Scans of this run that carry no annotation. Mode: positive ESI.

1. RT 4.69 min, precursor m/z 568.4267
Peak | M/Z | RA
1 | 135.1156 | 3
2 | 145.1030 | 3
3 | 171.1147 | 3
4 | 173.1286 | 3
5 | 175.1455 | 2
6 | 183.1208 | 2
7 | 191.1461 | 2
8 | 209.1364 | 3
9 | 211.1475 | 2
10 | 297.2191 | 2
11 | 338.2586 | 5
12 | 339.2760 | 2
13 | 430.3253 | 6
14 | 476.3592 | 15
15 | 512.1722 | 4
16 | 550.4878 | 3
17 | 551.4518 | 2
18 | 568.4224 | 100

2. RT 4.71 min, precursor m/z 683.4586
Peak | M/Z | RA
1 | 510.1868 | 12
2 | 511.1890 | 18
3 | 566.2474 | 7
4 | 567.2509 | 16
5 | 621.3101 | 4
6 | 622.3113 | 19
7 | 623.3173 | 100

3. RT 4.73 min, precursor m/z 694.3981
Peak | M/Z | RA
1 | 74.0985 | 10
2 | 565.2469 | 1
3 | 579.5325 | 20
4 | 621.3130 | 6
5 | 622.3120 | 2
6 | 694.3997 | 100

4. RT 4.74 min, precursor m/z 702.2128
Peak | M/Z | RA
1 | 207.0327 | 4
2 | 223.0634 | 18
3 | 266.9988 | 14
4 | 281.0514 | 23
5 | 297.0832 | 13
6 | 315.0935 | 4
7 | 341.0186 | 34
8 | 355.0710 | 76
9 | 371.1021 | 71
10 | 429.0896 | 54
11 | 445.1209 | 53
12 | 519.1409 | 5
13 | 644.2955 | 5
14 | 667.1731 | 17
15 | 702.2136 | 100

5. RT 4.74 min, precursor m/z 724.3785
Peak | M/Z | RA
1 | 102.1283 | 24
2 | 103.1319 | 9
3 | 104.0716 | 4
4 | 510.1846 | 4
5 | 621.3114 | 16
6 | 622.3115 | 45
7 | 623.3161 | 100
8 | 667.2122 | 6
9 | 683.2332 | 72

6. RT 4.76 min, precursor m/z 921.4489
Peak | M/Z | RA
1 | 301.1408 | 14
2 | 643.2914 | 100
3 | 921.4416 | 65

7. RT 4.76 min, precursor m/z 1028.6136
Peak | M/Z | RA
1 | 565.2472 | 7
2 | 621.3097 | 100
3 | 638.3347 | 40
4 | 1028.6119 | 11

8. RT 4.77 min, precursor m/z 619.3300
Peak | M/Z | RA
1 | 453.1351 | 22
2 | 509.1872 | 100

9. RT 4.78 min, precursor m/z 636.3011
Peak | M/Z | RA
1 | 337.1601 | 20
2 | 509.2026 | 45
3 | 565.2578 | 56
4 | 576.3300 | 4
5 | 619.2825 | 80
6 | 619.3086 | 15
7 | 619.3320 | 23
8 | 621.2875 | 42
9 | 621.3141 | 100

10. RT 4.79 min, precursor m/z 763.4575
Peak | M/Z | RA
1 | 143.1189 | 23
2 | 143.1541 | 100
3 | 621.3097 | 5
4 | 622.4825 | 6
5 | 643.2933 | 16
6 | 703.3021 | 53
7 | 704.3004 | 5
8 | 721.3078 | 11
9 | 722.2634 | 6

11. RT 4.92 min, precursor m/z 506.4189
Peak | M/Z | RA
1 | 88.1122 | 94
2 | 281.0407 | 4
3 | 399.1249 | 17
4 | 506.4151 | 100

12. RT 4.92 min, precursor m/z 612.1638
Peak | M/Z | RA
1 | 207.0313 | 7
2 | 223.0603 | 18
3 | 266.9993 | 12
4 | 281.0513 | 81
5 | 297.0817 | 44
6 | 299.0632 | 13
7 | 355.0714 | 94
8 | 371.0994 | 45
9 | 373.0789 | 8
10 | 595.1204 | 6
11 | 595.1419 | 15
12 | 612.1641 | 100

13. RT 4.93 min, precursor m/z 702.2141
Peak | M/Z | RA
1 | 73.0469 | 3
2 | 184.0733 | 12
3 | 223.0654 | 9
4 | 266.9950 | 8
5 | 281.0513 | 11
6 | 297.0809 | 10
7 | 341.0169 | 18
8 | 355.0707 | 44
9 | 371.1019 | 36
10 | 429.0721 | 3
11 | 429.0919 | 22
12 | 445.1138 | 37
13 | 643.3030 | 11
14 | 644.2823 | 14
15 | 644.3304 | 6
16 | 667.1835 | 20
17 | 685.1978 | 6
18 | 702.2148 | 100

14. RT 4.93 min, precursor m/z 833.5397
Peak | M/Z | RA
1 | 184.0729 | 5
2 | 219.1728 | 27
3 | 380.1841 | 5
4 | 415.2804 | 7
5 | 441.2907 | 5
6 | 442.3102 | 9
7 | 443.3141 | 7
8 | 542.2742 | 9
9 | 552.3491 | 10
10 | 598.3461 | 24
11 | 704.3781 | 5
12 | 704.4155 | 5
13 | 760.4370 | 21
14 | 760.4588 | 6
15 | 770.5007 | 6
16 | 798.5598 | 5
17 | 815.5834 | 6
18 | 816.5220 | 100

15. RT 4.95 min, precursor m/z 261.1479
Peak | M/Z | RA
1 | 54.9899 | 22
2 | 98.9766 | 100
3 | 99.9788 | 29
4 | 140.0037 | 29
5 | 141.0125 | 46
6 | 158.9960 | 25
7 | 159.0147 | 18
8 | 159.0285 | 12
9 | 159.0395 | 18
10 | 160.0013 | 87
11 | 160.0349 | 77
12 | 200.0261 | 14
13 | 201.0627 | 42

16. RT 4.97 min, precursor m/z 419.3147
Peak | M/Z | RA
1 | 57.0730 | 5
2 | 71.0868 | 11
3 | 85.1025 | 9
4 | 127.1480 | 8
5 | 149.0219 | 80
6 | 275.1630 | 19
7 | 293.1786 | 8
8 | 419.3189 | 100

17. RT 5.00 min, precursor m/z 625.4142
Peak | M/Z | RA
1 | 105.0694 | 11
2 | 265.1043 | 1
3 | 280.1616 | 1
4 | 301.1415 | 2
5 | 349.2222 | 1
6 | 385.2961 | 1
7 | 503.3504 | 1
8 | 505.3592 | 1
9 | 519.3301 | 2
10 | 543.3050 | 1
11 | 565.2717 | 1
12 | 572.5364 | 1
13 | 581.1074 | 1
14 | 607.4023 | 1
15 | 608.4098 | 1
16 | 608.4568 | 1
17 | 623.4417 | 1
18 | 625.4174 | 100

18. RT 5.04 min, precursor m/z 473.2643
Peak | M/Z | RA
1 | 59.0621 | 17
2 | 83.0678 | 3
3 | 147.1144 | 3
4 | 305.0427 | 5
5 | 413.2675 | 73
6 | 414.2747 | 7
7 | 415.2759 | 3
8 | 417.1577 | 39
9 | 438.3755 | 4
10 | 473.2644 | 100

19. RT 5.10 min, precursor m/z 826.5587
Peak | M/Z | RA
1 | 184.0726 | 16
2 | 549.4868 | 26
3 | 808.5848 | 100

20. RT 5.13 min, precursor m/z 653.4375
Peak | M/Z | RA
1 | 119.0848 | 27
2 | 166.9504 | 5
3 | 301.1442 | 5
4 | 419.0861 | 8
5 | 519.3773 | 6
6 | 526.4680 | 4
7 | 579.2662 | 6
8 | 580.2637 | 6
9 | 583.1088 | 100
10 | 593.3141 | 9
11 | 618.5175 | 6
12 | 636.3337 | 44
13 | 636.5123 | 12

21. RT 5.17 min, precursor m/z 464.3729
Peak | M/Z | RA
1 | 74.0967 | 42
2 | 125.0685 | 2
3 | 149.0238 | 3
4 | 293.1836 | 2
5 | 383.2987 | 2
6 | 419.3255 | 7
7 | 429.0848 | 7
8 | 431.0819 | 3
9 | 446.3840 | 5
10 | 446.4063 | 2
11 | 447.1119 | 6
12 | 447.1372 | 2
13 | 447.3506 | 3
14 | 447.3977 | 9
15 | 464.3788 | 100

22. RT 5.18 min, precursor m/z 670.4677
Peak | M/Z | RA
1 | 119.0855 | 15
2 | 239.2356 | 10
3 | 385.2966 | 27
4 | 501.3569 | 16
5 | 519.3666 | 47
6 | 533.5009 | 4
7 | 635.5417 | 5
8 | 653.4523 | 100
9 | 653.4989 | 4
10 | 670.4741 | 84

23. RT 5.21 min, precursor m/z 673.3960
Peak | M/Z | RA
1 | 59.0610 | 34
2 | 184.0699 | 52
3 | 184.0802 | 45
4 | 237.2405 | 8
5 | 302.1399 | 29
6 | 341.0187 | 10
7 | 395.2957 | 33
8 | 415.0346 | 45
9 | 434.0496 | 23
10 | 566.0496 | 26
11 | 615.1448 | 14
12 | 615.1745 | 55
13 | 655.5395 | 42
14 | 656.0870 | 56
15 | 673.3927 | 100

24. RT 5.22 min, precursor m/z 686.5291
Peak | M/Z | RA
1 | 149.0220 | 21
2 | 167.0341 | 6
3 | 184.0722 | 30
4 | 205.0848 | 6
5 | 261.1523 | 5
6 | 279.1578 | 37
7 | 391.2854 | 92
8 | 514.4591 | 15
9 | 545.4645 | 4
10 | 638.4530 | 28
11 | 645.2953 | 9
12 | 675.5474 | 100
13 | 686.5341 | 41

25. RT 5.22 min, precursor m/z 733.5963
Peak | M/Z | RA
1 | 184.0726 | 22
2 | 675.5449 | 100
3 | 733.5921 | 25

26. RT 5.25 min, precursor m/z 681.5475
Peak | M/Z | RA
1 | 59.0605 | 1
2 | 453.1146 | 1
3 | 468.4837 | 3
4 | 474.4667 | 3
5 | 492.4687 | 1
6 | 498.4851 | 14
7 | 509.1948 | 1
8 | 565.2398 | 2
9 | 621.3187 | 18
10 | 622.4818 | 21
11 | 664.4639 | 1
12 | 681.5512 | 100

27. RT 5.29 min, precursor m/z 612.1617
Peak | M/Z | RA
1 | 207.0320 | 12
2 | 223.0623 | 31
3 | 266.9991 | 6
4 | 281.0516 | 100
5 | 297.0828 | 68
6 | 299.0624 | 11
7 | 355.0702 | 89
8 | 371.1027 | 6
9 | 373.0812 | 9
10 | 595.1384 | 29
11 | 612.1646 | 85

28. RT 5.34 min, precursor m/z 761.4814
Peak | M/Z | RA
1 | 184.0729 | 20
2 | 185.0765 | 5
3 | 219.1735 | 13
4 | 540.4739 | 4
5 | 664.4637 | 6
6 | 702.5654 | 15
7 | 703.5619 | 100
8 | 723.5409 | 16
9 | 731.5286 | 5

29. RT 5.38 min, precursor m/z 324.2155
Peak | M/Z | RA
1 | 84.0842 | 2
2 | 86.1002 | 5
3 | 149.0228 | 57
4 | 205.0855 | 22
5 | 279.1589 | 45
6 | 307.1831 | 9
7 | 324.2203 | 100

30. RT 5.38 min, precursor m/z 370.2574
Peak | M/Z | RA
1 | 55.0600 | 1
2 | 86.0952 | 1
3 | 118.9208 | 2
4 | 136.9305 | 4
5 | 162.9448 | 20
6 | 167.0807 | 1
7 | 222.0198 | 2
8 | 227.1280 | 2
9 | 239.1336 | 3
10 | 252.1450 | 2
11 | 260.2379 | 1
12 | 262.2548 | 12
13 | 317.3221 | 3
14 | 352.3886 | 1
15 | 353.3152 | 2
16 | 353.3396 | 10
17 | 361.2490 | 22
18 | 370.2547 | 100

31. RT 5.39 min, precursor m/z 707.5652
Peak | M/Z | RA
1 | 429.2470 | 2
2 | 494.4841 | 2
3 | 500.4814 | 1
4 | 524.5027 | 11
5 | 648.4963 | 21
6 | 705.2851 | 1
7 | 707.5673 | 100

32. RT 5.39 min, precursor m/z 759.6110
Peak | M/Z | RA
1 | 184.0728 | 23
2 | 701.5602 | 100

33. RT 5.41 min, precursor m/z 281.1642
Peak | M/Z | RA
1 | 149.0229 | 56
2 | 150.0262 | 72
3 | 151.0284 | 100
4 | 206.0891 | 8
5 | 207.0913 | 17
6 | 281.1671 | 25

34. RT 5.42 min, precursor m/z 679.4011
Peak | M/Z | RA
1 | 59.0619 | 47
2 | 184.0719 | 100
3 | 185.0767 | 16
4 | 621.3248 | 10
5 | 621.3476 | 26

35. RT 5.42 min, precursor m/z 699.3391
Peak | M/Z | RA
1 | 119.0842 | 26
2 | 120.0868 | 15
3 | 146.9799 | 5
4 | 184.0774 | 10
5 | 421.3320 | 8
6 | 516.4669 | 59
7 | 520.3709 | 9
8 | 522.1497 | 5
9 | 579.5360 | 7
10 | 639.1193 | 5
11 | 639.1856 | 36
12 | 640.4376 | 15
13 | 640.4686 | 100
14 | 653.4499 | 11
15 | 654.4472 | 95
16 | 699.3456 | 41

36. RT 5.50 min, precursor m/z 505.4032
Peak | M/Z | RA
1 | 59.0624 | 29
2 | 283.0467 | 2
3 | 447.3862 | 6
4 | 470.3628 | 4
5 | 488.3669 | 3
6 | 505.4009 | 100

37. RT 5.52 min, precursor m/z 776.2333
Peak | M/Z | RA
1 | 207.0323 | 3
2 | 223.0632 | 10
3 | 266.9985 | 9
4 | 281.0512 | 26
5 | 297.0823 | 11
6 | 341.0189 | 22
7 | 355.0705 | 57
8 | 371.1016 | 67
9 | 389.1124 | 6
10 | 415.0378 | 5
11 | 429.0893 | 36
12 | 445.1203 | 40
13 | 503.1083 | 27
14 | 519.1373 | 11
15 | 741.1958 | 30
16 | 776.2327 | 100

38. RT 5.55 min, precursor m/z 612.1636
Peak | M/Z | RA
1 | 207.0308 | 9
2 | 209.0097 | 5
3 | 223.0646 | 23
4 | 266.9934 | 13
5 | 281.0512 | 56
6 | 297.0826 | 33
7 | 299.0563 | 3
8 | 299.0776 | 3
9 | 326.9723 | 4
10 | 355.0707 | 60
11 | 371.1001 | 22
12 | 373.0705 | 8
13 | 415.0435 | 5
14 | 475.0021 | 6
15 | 487.0569 | 4
16 | 505.0855 | 5
17 | 595.1309 | 31
18 | 612.1661 | 100

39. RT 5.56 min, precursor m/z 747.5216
Peak | M/Z | RA
1 | 184.0725 | 21
2 | 689.5620 | 100
3 | 747.5118 | 4

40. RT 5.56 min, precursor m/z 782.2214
Peak | M/Z | RA
1 | 184.0697 | 100
2 | 185.0760 | 19
3 | 223.0665 | 14
4 | 225.0612 | 12
5 | 226.0731 | 9
6 | 359.0599 | 18
7 | 361.0789 | 12
8 | 375.1098 | 11
9 | 433.0727 | 14
10 | 448.1223 | 24
11 | 449.1175 | 22
12 | 505.0892 | 9
13 | 711.5486 | 22
14 | 712.5592 | 15
15 | 747.1671 | 10
16 | 747.2034 | 11
17 | 764.5520 | 17
18 | 779.0775 | 11

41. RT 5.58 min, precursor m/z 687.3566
Peak | M/Z | RA
1 | 149.0236 | 61
2 | 150.0307 | 9
3 | 167.0283 | 20
4 | 167.0405 | 10
5 | 205.0858 | 7
6 | 261.1493 | 4
7 | 279.1567 | 100
8 | 280.1613 | 17
9 | 391.2799 | 92
10 | 391.3102 | 25
11 | 392.2651 | 15
12 | 392.2840 | 67
13 | 392.3011 | 15

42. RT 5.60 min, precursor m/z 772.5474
Peak | M/Z | RA
1 | 184.0715 | 12
2 | 529.4763 | 1
3 | 653.4668 | 2
4 | 711.5408 | 2
5 | 712.5487 | 10
6 | 714.5306 | 1
7 | 770.1002 | 1
8 | 772.5474 | 100

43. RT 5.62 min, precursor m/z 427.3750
Peak | M/Z | RA
1 | 57.0710 | 3
2 | 59.0621 | 3
3 | 95.0877 | 3
4 | 121.0996 | 5
5 | 139.1142 | 14
6 | 165.0921 | 4
7 | 185.1192 | 65
8 | 203.1198 | 12
9 | 205.1255 | 6
10 | 297.2488 | 8
11 | 315.2442 | 3
12 | 315.2618 | 10
13 | 410.3989 | 3
14 | 427.3779 | 100

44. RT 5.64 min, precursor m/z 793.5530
Peak | M/Z | RA
1 | 184.0728 | 9
2 | 185.0742 | 2
3 | 528.4941 | 7
4 | 604.5209 | 4
5 | 610.4409 | 3
6 | 652.4669 | 18
7 | 706.5720 | 5
8 | 711.5389 | 49
9 | 734.4122 | 11
10 | 734.4369 | 11
11 | 793.5603 | 100

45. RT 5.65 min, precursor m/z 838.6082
Peak | M/Z | RA
1 | 184.0731 | 12
2 | 578.5214 | 5
3 | 780.5565 | 100
4 | 820.6261 | 5
5 | 838.6135 | 41

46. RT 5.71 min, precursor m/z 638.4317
Peak | M/Z | RA
1 | 453.1205 | 7
2 | 509.1828 | 19
3 | 565.2454 | 12
4 | 621.3114 | 100
5 | 638.4338 | 21

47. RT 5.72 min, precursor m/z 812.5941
Peak | M/Z | RA
1 | 184.0733 | 15
2 | 754.5409 | 100
3 | 794.6030 | 15
4 | 812.6035 | 60

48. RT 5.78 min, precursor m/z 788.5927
Peak | M/Z | RA
1 | 184.0729 | 13
2 | 730.5392 | 100
3 | 788.5887 | 50

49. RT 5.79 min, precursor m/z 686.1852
Peak | M/Z | RA
1 | 207.0323 | 3
2 | 223.0650 | 10
3 | 266.9989 | 9
4 | 279.1644 | 4
5 | 281.0522 | 10
6 | 297.0797 | 6
7 | 341.0228 | 7
8 | 355.0689 | 63
9 | 371.1001 | 55
10 | 373.0980 | 3
11 | 391.2857 | 12
12 | 429.0884 | 12
13 | 445.1180 | 5
14 | 669.4658 | 3
15 | 686.1860 | 100

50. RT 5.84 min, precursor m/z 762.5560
Peak | M/Z | RA
1 | 184.0725 | 24
2 | 621.4866 | 13
3 | 703.5781 | 8
4 | 704.5790 | 100

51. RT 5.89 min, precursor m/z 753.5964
Peak | M/Z | RA
1 | 184.0729 | 29
2 | 185.0755 | 2
3 | 542.4933 | 2
4 | 548.4501 | 1
5 | 666.4806 | 4
6 | 666.5120 | 2
7 | 667.4623 | 2
8 | 667.4897 | 1
9 | 703.5678 | 9
10 | 703.6032 | 3
11 | 704.5729 | 8
12 | 725.5494 | 17
13 | 725.5997 | 2
14 | 726.5562 | 12
15 | 743.4728 | 2
16 | 744.4467 | 1
17 | 753.5865 | 100

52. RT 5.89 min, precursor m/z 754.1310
Peak | M/Z | RA
1 | 184.0728 | 100
2 | 185.0721 | 7
3 | 542.4821 | 8
4 | 544.4859 | 11
5 | 666.4672 | 24
6 | 667.4878 | 7
7 | 668.4764 | 7
8 | 703.5612 | 30
9 | 704.5737 | 29
10 | 705.5859 | 7
11 | 725.5469 | 31
12 | 726.5512 | 19
13 | 726.5829 | 21
14 | 726.6095 | 5
15 | 727.5267 | 5
16 | 727.5612 | 34
17 | 744.4673 | 6
18 | 744.4888 | 13

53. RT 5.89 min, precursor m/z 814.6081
Peak | M/Z | RA
1 | 184.0725 | 10
2 | 756.5542 | 100
3 | 814.6035 | 33

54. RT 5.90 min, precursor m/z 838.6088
Peak | M/Z | RA
1 | 184.0729 | 10
2 | 780.5548 | 100
3 | 838.6077 | 23

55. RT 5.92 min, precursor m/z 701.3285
Peak | M/Z | RA
1 | 184.0718 | 100
2 | 264.2660 | 5

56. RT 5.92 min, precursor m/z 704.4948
Peak | M/Z | RA
1 | 124.9994 | 8
2 | 184.0724 | 100
3 | 185.0748 | 44
4 | 686.5664 | 18
5 | 702.3333 | 8

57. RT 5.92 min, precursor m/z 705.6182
Peak | M/Z | RA
1 | 124.9991 | 4
2 | 184.0726 | 100
3 | 185.0756 | 55
4 | 186.0771 | 29
5 | 687.5705 | 11
6 | 703.3293 | 5

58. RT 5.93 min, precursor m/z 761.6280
Peak | M/Z | RA
1 | 184.0724 | 22
2 | 703.5748 | 100
3 | 761.6186 | 23

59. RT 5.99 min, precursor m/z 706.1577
Peak | M/Z | RA
1 | 184.0731 | 100
2 | 185.0762 | 34
3 | 186.0777 | 16

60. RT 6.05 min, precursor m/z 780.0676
Peak | M/Z | RA
1 | 184.0734 | 100
2 | 596.4703 | 9
3 | 720.4699 | 10

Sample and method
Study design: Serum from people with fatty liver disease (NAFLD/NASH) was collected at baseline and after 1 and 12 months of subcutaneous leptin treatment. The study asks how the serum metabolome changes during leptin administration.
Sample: method: positive mode QTOF; run type: pooled QC
Study: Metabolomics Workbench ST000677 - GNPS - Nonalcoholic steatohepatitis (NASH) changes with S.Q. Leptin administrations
